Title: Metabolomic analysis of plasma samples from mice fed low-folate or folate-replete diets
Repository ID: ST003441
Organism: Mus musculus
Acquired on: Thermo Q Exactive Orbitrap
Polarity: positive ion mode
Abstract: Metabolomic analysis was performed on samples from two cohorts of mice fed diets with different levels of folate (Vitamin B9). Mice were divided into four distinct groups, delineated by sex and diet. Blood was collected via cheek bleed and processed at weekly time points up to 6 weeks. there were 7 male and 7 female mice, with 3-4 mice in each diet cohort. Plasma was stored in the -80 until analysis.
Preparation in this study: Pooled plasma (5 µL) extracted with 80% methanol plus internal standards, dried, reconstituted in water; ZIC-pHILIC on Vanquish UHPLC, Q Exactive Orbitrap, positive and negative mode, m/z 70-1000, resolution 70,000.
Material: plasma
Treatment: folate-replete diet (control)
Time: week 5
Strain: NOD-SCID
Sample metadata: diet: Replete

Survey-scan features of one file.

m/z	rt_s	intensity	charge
813.682	463	1.6e5	-
971.031	465	5.7e5	-
146.081	465	3.9e5	-
212.014	465	2.6e5	-
144.096	465	1.8e5	-
875.430	466	6.2e5	2
871.524	466	3.1e5	-
972.476	466	2.4e5	-
835.603	466	2.2e5	-
872.327	466	2.0e5	-
706.703	467	4.9e5	-
875.730	467	4.3e5	-
794.299	467	3.5e5	-
972.256	467	3.0e5	-
707.133	467	3.0e5	3
794.391	467	2.9e5	-
973.029	467	2.1e5	-
273.108	468	5.6e5	-
781.094	468	2.3e5	-
135.107	468	2.0e5	-
118.094	468	2.0e5	-
826.101	469	6.2e5	-
874.027	469	4.8e5	-
794.207	471	4.4e5	-
929.489	471	3.6e5	-
872.025	471	2.9e5	-
781.933	471	2.4e5	-
874.811	472	6.0e5	-
971.142	472	5.4e5	-
794.117	472	5.3e5	-
675.899	472	3.9e5	-
708.087	473	5.1e5	-
794.481	473	4.6e5	-
793.934	473	3.9e5	-
824.598	473	3.7e5	-
694.557	473	3.1e5	-
252.049	473	2.1e5	-
646.731	474	5.9e5	-
873.128	474	4.5e5	-
826.432	474	3.8e5	-
744.040	474	2.9e5	-
785.585	474	2.4e5	-
743.940	475	4.9e5	-
991.053	475	3.9e5	-
929.175	475	3.7e5	-
163.110	475	3.6e5	-
619.952	475	3.5e5	-
972.697	475	2.6e5	-
782.516	477	6.1e5	-
874.930	477	5.9e5	-
445.165	477	5.3e5	-
676.400	477	5.1e5	-
162.167	477	3.7e5	-
162.104	477	3.3e5	-
742.538	477	2.8e5	-
708.660	477	2.7e5	-
656.168	477	2.5e5	-
706.939	478	5.5e5	-
782.990	478	5.1e5	-
972.477	478	3.0e5	3
741.687	478	2.6e5	-
875.031	479	5.4e5	-
874.460	479	3.5e5	-
927.236	479	3.3e5	-
674.670	480	6.0e5	-
743.440	480	5.7e5	-
874.986	480	4.3e5	-
972.367	480	1.8e5	-
646.557	481	3.1e5	-
619.868	483	4.3e5	-
927.610	483	3.8e5	-
781.355	483	3.7e5	-
744.689	483	3.4e5	-
706.038	483	2.4e5	-
266.111	483	2.4e5	-
645.643	484	5.2e5	-
674.582	484	3.5e5	-
741.987	484	3.5e5	-
868.455	484	2.2e5	-
872.865	485	5.7e5	-
824.485	485	3.5e5	-
927.421	485	3.5e5	-
825.877	485	2.1e5	-
929.364	486	6.0e5	-
781.461	486	6.0e5	-
128.954	486	4.0e5	-
645.687	487	6.2e5	-
781.146	487	6.0e5	-
742.794	487	4.1e5	-
674.130	489	5.2e5	-
824.598	489	5.0e5	-
646.993	489	3.7e5	-
647.038	489	3.4e5	-
708.612	489	3.3e5	-
780.460	489	2.6e5	-
874.576	490	5.5e5	-
742.439	490	5.5e5	-
646.950	490	4.9e5	-
675.128	490	4.2e5	-
197.090	490	2.7e5	-
